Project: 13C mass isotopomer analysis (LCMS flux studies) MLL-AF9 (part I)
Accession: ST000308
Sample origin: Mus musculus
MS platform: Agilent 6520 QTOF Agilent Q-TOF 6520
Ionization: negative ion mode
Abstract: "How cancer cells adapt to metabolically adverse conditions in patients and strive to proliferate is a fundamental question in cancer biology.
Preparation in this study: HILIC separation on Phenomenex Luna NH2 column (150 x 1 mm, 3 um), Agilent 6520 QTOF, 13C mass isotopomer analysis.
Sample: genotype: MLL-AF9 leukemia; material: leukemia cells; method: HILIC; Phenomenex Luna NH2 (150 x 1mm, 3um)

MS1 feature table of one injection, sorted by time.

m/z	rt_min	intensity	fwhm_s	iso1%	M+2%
461.114	1.86	1.8e3	13	49	-
533.127	1.86	1.7e3	15	-	-
412.336	1.86	1.7e3	19	-	-
385.257	1.86	1.5e3	9	-	-
478.326	1.86	1.3e3	5	-	-
579.349	1.86	1.3e3	6	-	-
439.286	1.88	4.5e3	36	39	44
519.109	1.88	3.5e3	15	43	57
427.301	1.88	3.2e3	15	-	-
387.274	1.88	2.8e3	15	-	-
297.243	1.88	2.8e3	13	-	-
414.266	1.88	2.2e3	11	-	-
333.223	1.88	1.6e3	15	-	-
412.263	1.88	1.6e3	13	-	-
437.140	1.88	1.6e3	24	-	-
586.345	1.88	1.5e3	12	-	-
299.257	1.88	1.4e3	6	-	-
324.230	1.88	1.3e3	13	-	-
530.300	1.89	4.7e3	12	34	38
149.009	1.89	4.6e3	19	-	-
414.275	1.89	2.6e3	7	-	-
406.301	1.89	2.5e3	18	-	-
438.292	1.89	1.8e3	12	-	-
571.315	1.89	1.8e3	11	-	-
627.531	1.89	1.5e3	6	-	-
453.159	1.89	1.5e3	12	-	-
373.284	1.89	1.4e3	5	-	-
795.576	1.89	1.3e3	10	-	-
430.334	1.89	1.2e3	4	-	-
61.018	1.91	3.1e3	20	-	-
554.340	1.91	2.5e3	12	46	-
475.355	1.91	2.1e3	21	-	-
315.079	1.91	2.1e3	9	-	-
480.312	1.91	1.8e3	14	-	-
528.290	1.91	1.6e3	15	-	-
779.577	1.93	2.2e3	19	-	-
219.172	1.93	1.8e3	18	-	-
580.350	1.93	1.6e3	17	-	-
757.593	1.93	1.5e3	8	-	-
279.229	1.93	1.3e3	8	-	-
170.027	1.93	1.3e3	17	-	-
363.231	1.93	1.3e3	15	-	-
776.561	1.94	4.4e3	15	54	-
724.489	1.94	2.1e3	9	70	-
766.536	1.94	2.0e3	17	73	-
768.554	1.96	3.9e3	16	57	-
401.323	1.96	3.2e3	12	-	-
804.604	1.96	2.8e3	14	68	-
429.325	1.96	1.8e3	7	-	-
435.288	1.98	5.6e3	10	42	-
473.377	1.98	4.3e3	15	45	-
830.621	1.98	4.1e3	14	53	75
873.703	1.98	3.6e3	12	61	42
778.575	1.98	3.5e3	18	-	-
798.631	1.98	2.9e3	8	66	-
870.690	1.98	2.5e3	16	-	-
871.694	1.98	2.3e3	19	-	-
869.681	1.98	2.2e3	14	-	-
770.594	1.98	2.0e3	9	-	-
336.326	1.98	2.0e3	12	-	-
772.582	1.98	1.6e3	22	74	-
782.639	1.99	4.8e3	8	50	-
704.599	1.99	4.6e3	12	-	-
780.572	1.99	4.0e3	19	48	-
539.321	1.99	3.6e3	10	54	-
729.421	1.99	3.4e3	9	54	-
515.281	1.99	3.4e3	39	-	-
826.665	1.99	2.6e3	8	-	-
756.582	1.99	2.5e3	15	-	-
392.281	1.99	2.3e3	7	-	-
515.340	1.99	2.1e3	9	-	-
428.347	1.99	2.0e3	6	-	-
868.688	1.99	1.5e3	15	-	-
623.579	1.99	1.3e3	6	-	-
675.525	2.01	5.2e3	10	-	-
533.398	2.01	5.1e3	9	42	-
810.678	2.01	4.3e3	9	51	-
765.399	2.01	4.2e3	11	62	57
477.362	2.01	3.5e3	13	-	-
553.342	2.01	3.0e3	11	-	-
451.321	2.01	3.0e3	8	-	-
794.562	2.01	2.7e3	19	-	-
809.614	2.01	2.6e3	13	-	-
509.359	2.01	2.5e3	22	48	53
579.358	2.01	1.7e3	9	-	-
574.493	2.01	1.7e3	18	-	-
858.630	2.01	1.6e3	21	51	-
665.302	2.01	1.5e3	30	-	-
501.411	2.01	1.5e3	14	-	-
412.257	2.01	1.5e3	5	-	-
872.686	2.01	1.5e3	17	-	-
379.264	2.03	5.6e3	9	27	-
673.536	2.03	4.2e3	8	-	-
453.326	2.03	3.8e3	11	-	-
792.591	2.03	3.6e3	7	60	-
281.247	2.03	3.4e3	20	-	-
311.293	2.03	3.1e3	9	-	-
648.627	2.03	3.1e3	14	54	25
793.304	2.03	3.0e3	12	-	-
626.540	2.03	2.9e3	5	-	-
757.606	2.03	2.6e3	12	-	-
676.540	2.03	2.4e3	9	-	-
271.100	2.03	2.1e3	26	-	-
795.592	2.03	2.0e3	19	-	-
466.304	2.03	2.0e3	26	-	-
860.641	2.03	1.8e3	25	73	-
816.615	2.03	1.8e3	12	-	-
795.298	2.03	1.5e3	10	-	-
501.403	2.03	1.2e3	11	-	-
667.303	2.03	1.2e3	31	-	-
862.655	2.04	5.6e3	29	64	-
652.524	2.04	4.4e3	6	-	-
289.085	2.04	2.6e3	13	-	-
797.569	2.04	1.9e3	13	-	-
712.469	2.04	1.7e3	7	-	-
569.366	2.04	1.5e3	10	-	-
923.517	2.04	1.5e3	7	57	-
411.257	2.06	5.5e3	7	-	-
646.611	2.06	5.0e3	23	-	-
693.649	2.06	4.9e3	8	-	-
609.542	2.06	3.8e3	8	-	-
825.598	2.06	2.3e3	22	-	-
613.538	2.06	2.1e3	8	-	-
377.295	2.06	2.0e3	16	-	-
865.664	2.06	1.9e3	10	69	-
515.426	2.06	1.8e3	27	-	-
697.590	2.06	1.3e3	9	-	-
381.261	2.08	2.6e3	18	-	-
731.570	2.08	2.3e3	32	-	-
515.289	2.08	2.1e3	8	-	-
480.178	2.08	1.3e3	21	-	-
672.606	2.09	5.7e3	9	-	-
610.551	2.09	5.4e3	15	60	75
599.368	2.09	4.3e3	19	-	-
698.598	2.09	2.1e3	12	58	-
693.639	2.11	5.2e3	6	-	-
617.485	2.11	2.6e3	10	51	-
637.513	2.11	2.5e3	13	-	-
523.357	2.11	1.6e3	10	-	-
241.066	2.11	1.2e3	16	-	-
842.633	2.13	5.7e3	16	58	-
705.560	2.13	3.8e3	9	-	-
611.552	2.13	3.5e3	8	-	-
864.658	2.13	3.1e3	29	-	-
647.615	2.13	2.3e3	6	-	-
736.579	2.13	1.7e3	18	-	-
1165.266	2.13	1.4e3	16	-	-
372.302	2.14	3.8e3	16	-	-
410.276	2.14	2.7e3	13	-	-
711.628	2.14	2.4e3	13	-	-
639.521	2.14	2.1e3	17	-	-
129.090	2.14	1.6e3	50	-	-
437.312	2.16	4.9e3	10	36	-
665.557	2.16	4.9e3	9	-	-
493.343	2.16	3.5e3	9	32	-
600.371	2.16	2.1e3	16	-	-
501.102	2.16	1.6e3	14	-	-
638.564	2.16	1.5e3	6	-	-
616.562	2.18	2.9e3	14	-	-
694.641	2.19	4.4e3	21	-	-
211.131	2.19	2.7e3	12	-	-
613.546	2.19	1.8e3	7	-	-
640.571	2.21	3.8e3	15	-	-
709.511	2.21	3.5e3	18	-	-
737.557	2.21	2.1e3	14	72	-
698.612	2.23	2.3e3	16	-	-
808.589	2.23	1.8e3	5	76	-
597.354	2.23	1.7e3	14	-	-
661.351	2.23	1.5e3	10	-	-
475.376	2.23	1.3e3	10	-	-
705.552	2.24	4.8e3	11	-	-
645.586	2.24	4.4e3	19	-	-
805.986	2.24	4.4e3	14	20	-
982.995	2.24	1.8e3	15	-	-
855.982	2.24	1.7e3	13	-	-
727.993	2.24	1.5e3	22	-	-
589.477	2.24	1.5e3	11	-	-
697.626	2.24	1.4e3	11	-	-
747.380	2.24	1.3e3	19	-	-
705.991	2.24	1.3e3	20	-	-
614.561	2.26	5.4e3	18	-	-
459.365	2.26	4.3e3	14	37	-
753.556	2.26	4.2e3	25	-	-
617.498	2.26	3.9e3	12	-	-
455.059	2.26	2.4e3	8	-	-
469.113	2.26	2.1e3	8	-	-
749.588	2.26	2.1e3	10	-	-
466.299	2.26	1.9e3	11	-	-
121.032	2.26	1.6e3	23	-	-
831.602	2.26	1.5e3	12	-	-
757.575	2.26	1.3e3	6	-	-
619.502	2.26	1.3e3	4	-	-
397.090	2.28	4.4e3	6	-	-
710.618	2.28	4.2e3	10	-	-
640.579	2.28	4.1e3	4	-	-
388.833	2.28	3.8e3	13	-	-
827.572	2.28	3.3e3	6	-	-
424.791	2.28	3.2e3	13	-	-
392.826	2.28	2.9e3	12	-	-
616.550	2.28	2.7e3	6	-	-
422.795	2.28	2.6e3	13	-	-
426.788	2.28	2.3e3	10	-	-
717.588	2.28	2.2e3	18	49	52
829.564	2.28	2.2e3	6	57	-
589.172	2.28	2.1e3	12	-	-
714.632	2.28	2.1e3	20	-	-
601.366	2.28	1.9e3	9	-	-
591.169	2.28	1.8e3	7	-	-
713.600	2.28	1.8e3	4	-	-
471.109	2.28	1.6e3	11	-	-
1089.249	2.28	1.6e3	7	-	-
427.304	2.29	5.6e3	20	27	-
695.175	2.29	4.4e3	8	57	61
390.829	2.29	3.8e3	13	-	-
575.116	2.29	3.2e3	7	-	-
383.067	2.29	3.1e3	6	-	-
712.613	2.29	3.1e3	8	-	-
385.064	2.29	2.8e3	6	-	-
249.159	2.29	2.5e3	5	-	-
275.105	2.29	2.5e3	10	-	-
1090.243	2.29	2.0e3	6	102	72
481.171	2.29	2.0e3	9	-	-
590.489	2.29	1.3e3	21	-	-
502.102	2.31	5.3e3	5	-	-
713.191	2.31	5.0e3	6	35	54
659.201	2.31	4.6e3	5	-	-
239.126	2.31	4.4e3	16	-	-
581.075	2.31	3.7e3	6	-	-
211.079	2.31	3.2e3	8	-	-
419.083	2.31	3.0e3	5	-	-
539.146	2.31	3.0e3	7	-	-
649.459	2.31	2.9e3	5	63	-
580.080	2.31	2.6e3	7	-	-
273.153	2.31	2.5e3	4	-	-
773.158	2.31	2.4e3	6	-	-
595.129	2.31	2.3e3	5	-	-
346.121	2.31	2.0e3	9	-	-
653.098	2.31	1.8e3	5	-	-
93.034	2.31	1.8e3	5	-	-
719.214	2.31	1.7e3	7	-	-
306.153	2.31	1.5e3	4	-	-
134.894	2.31	1.2e3	17	-	-
572.320	2.33	5.6e3	4	-	-
327.031	2.33	4.3e3	21	-	-
628.369	2.33	4.3e3	5	-	-
236.180	2.33	3.7e3	4	-	-
369.241	2.33	3.2e3	39	-	-
483.311	2.33	2.5e3	5	-	-
372.164	2.33	2.4e3	4	-	-
326.035	2.33	2.3e3	11	-	-
543.102	2.33	2.2e3	4	-	-
349.082	2.33	1.8e3	9	-	-
601.340	2.33	1.7e3	5	-	-
607.379	2.33	1.6e3	5	-	-
597.369	2.33	1.5e3	5	-	-
59.084	2.33	1.3e3	5	-	-
391.288	2.34	5.4e3	6	31	-
538.349	2.34	5.1e3	4	-	-
224.068	2.34	3.9e3	6	-	-
281.248	2.34	3.8e3	7	-	-
626.353	2.34	3.2e3	5	-	-
513.319	2.34	3.2e3	6	-	-
844.949	2.34	2.9e3	5	-	-
608.387	2.34	2.7e3	4	-	-
1077.691	2.34	2.4e3	4	-	-
794.952	2.34	2.4e3	6	-	-
894.946	2.34	2.3e3	5	-	-
944.942	2.34	2.3e3	5	-	-
227.200	2.34	2.2e3	8	-	-
464.316	2.34	2.1e3	6	-	-
644.960	2.34	1.8e3	8	-	-
630.373	2.34	1.8e3	4	-	-
610.401	2.34	1.8e3	10	-	-
168.043	2.34	1.3e3	6	-	-
588.260	2.36	4.6e3	6	-	-
1037.672	2.36	4.4e3	6	62	-
1081.694	2.36	4.2e3	6	56	-
590.258	2.36	3.8e3	7	39	-
356.101	2.36	3.4e3	6	-	-
1079.686	2.36	3.2e3	5	77	-
241.081	2.36	2.9e3	9	-	-
1065.699	2.36	2.1e3	5	-	-
694.957	2.36	1.8e3	6	-	-
134.046	2.38	5.5e3	7	-	-
680.449	2.38	3.4e3	7	-	-
296.081	2.38	3.0e3	7	-	-
164.034	2.38	1.7e3	4	-	-
706.466	2.38	1.7e3	10	-	-
336.266	2.38	1.7e3	8	-	-
1067.700	2.38	1.7e3	4	-	-
488.291	2.38	1.5e3	4	-	-
825.534	2.38	1.4e3	7	-	-
606.232	2.38	1.4e3	6	-	-
544.965	2.38	1.4e3	13	-	-
575.305	2.38	1.2e3	5	-	-
616.288	2.39	4.0e3	7	34	68
826.534	2.39	1.8e3	22	52	-
850.547	2.39	1.8e3	8	-	-
443.234	2.39	1.7e3	11	-	-
781.518	2.39	1.6e3	6	-	-
632.264	2.39	1.4e3	7	-	-
280.983	2.39	1.4e3	11	-	-
634.263	2.39	1.3e3	5	-	-
848.650	2.41	5.4e3	86	-	-
806.573	2.41	4.9e3	18	56	-
586.365	2.41	4.1e3	9	33	-
682.424	2.41	3.2e3	11	49	-
547.351	2.41	2.9e3	7	-	-
792.569	2.41	2.3e3	13	-	-
495.355	2.41	1.8e3	7	-	-
816.588	2.41	1.7e3	18	-	-
430.974	2.41	1.3e3	14	-	-
780.531	2.43	2.6e3	13	-	-
832.564	2.43	2.4e3	35	-	-
657.407	2.43	2.2e3	9	-	-
708.443	2.43	2.1e3	8	-	-
374.139	2.43	1.6e3	7	-	-
330.978	2.43	1.5e3	7	-	-
732.502	2.43	1.3e3	7	-	-
640.403	2.43	1.3e3	6	-	-
742.534	2.44	5.7e3	26	46	-
588.374	2.44	4.3e3	9	38	-
790.593	2.44	3.9e3	21	-	-
729.558	2.44	3.1e3	86	-	-
824.549	2.44	2.3e3	4	-	-
852.553	2.44	1.8e3	14	55	-
153.991	2.44	1.7e3	17	-	-
662.566	2.44	1.7e3	15	-	-
612.411	2.44	1.6e3	7	-	-
863.653	2.44	1.4e3	18	-	-
380.975	2.44	1.3e3	6	-	-
777.563	2.44	1.3e3	12	-	-
819.626	2.46	5.4e3	27	-	-
820.617	2.46	5.2e3	18	-	-
845.631	2.46	3.8e3	39	-	-
756.498	2.46	3.0e3	22	53	91
647.464	2.46	2.4e3	23	-	-
497.252	2.46	2.1e3	11	35	-
305.081	2.46	1.9e3	5	-	-
734.458	2.46	1.8e3	11	54	-
230.985	2.46	1.7e3	25	-	-
864.649	2.46	1.6e3	29	-	-
849.657	2.48	3.4e3	42	-	-
539.253	2.48	2.3e3	16	-	-
670.421	2.48	2.2e3	14	-	-
642.426	2.48	2.2e3	15	54	-
835.611	2.48	1.8e3	9	-	-
833.574	2.48	1.4e3	10	-	-
675.494	2.49	2.1e3	23	-	-
673.479	2.49	2.1e3	33	-	-
730.550	2.49	1.7e3	14	-	-
696.440	2.49	1.3e3	17	-	-
489.276	2.51	5.5e3	7	31	-
433.141	2.51	2.1e3	6	-	-
502.101	2.51	2.1e3	78	-	-
730.558	2.51	1.5e3	14	-	-
280.980	2.51	1.4e3	11	-	-
674.491	2.51	1.3e3	11	-	-
793.580	2.51	1.3e3	6	-	-
776.554	2.53	2.4e3	33	-	-
795.539	2.53	1.9e3	7	-	-
249.974	2.53	1.5e3	43	-	-
293.054	2.53	1.3e3	17	-	-
335.225	2.54	4.4e3	7	-	-
349.240	2.54	1.7e3	6	-	-
653.300	2.56	5.0e3	7	45	-
351.219	2.56	3.1e3	6	25	-
791.596	2.56	1.8e3	13	-	-
572.382	2.56	1.7e3	10	-	-
881.505	2.56	1.5e3	8	-	-
798.523	2.56	1.3e3	14	-	-
258.920	2.58	3.4e3	26	20	-
669.292	2.58	2.0e3	12	-	-
485.280	2.58	1.6e3	10	-	-
552.273	2.58	1.6e3	6	-	-
326.037	2.58	1.4e3	8	-	-
258.062	2.58	1.3e3	11	-	-
337.206	2.59	5.6e3	6	-	-
381.234	2.59	4.5e3	9	-	-
425.259	2.59	2.6e3	6	-	-
368.975	2.59	1.9e3	6	-	-
504.271	2.61	4.4e3	6	-	-
796.514	2.61	3.8e3	9	-	-
506.293	2.61	2.9e3	7	-	-
323.190	2.61	2.8e3	8	-	-
703.534	2.61	1.9e3	17	-	-
469.283	2.61	1.6e3	8	-	-
769.545	2.61	1.4e3	17	-	-
599.371	2.61	1.4e3	23	57	59
250.145	2.63	2.9e3	7	-	-
172.957	2.63	2.2e3	55	-	-
775.465	2.63	2.1e3	8	-	-
662.578	2.63	1.6e3	15	-	-
411.242	2.63	1.5e3	10	-	-
648.464	2.63	1.4e3	22	-	-
250.142	2.64	3.6e3	10	-	-
368.240	2.64	2.4e3	4	-	-
208.934	2.64	1.5e3	34	-	-
397.224	2.66	2.7e3	11	-	-
815.491	2.66	2.5e3	7	59	-
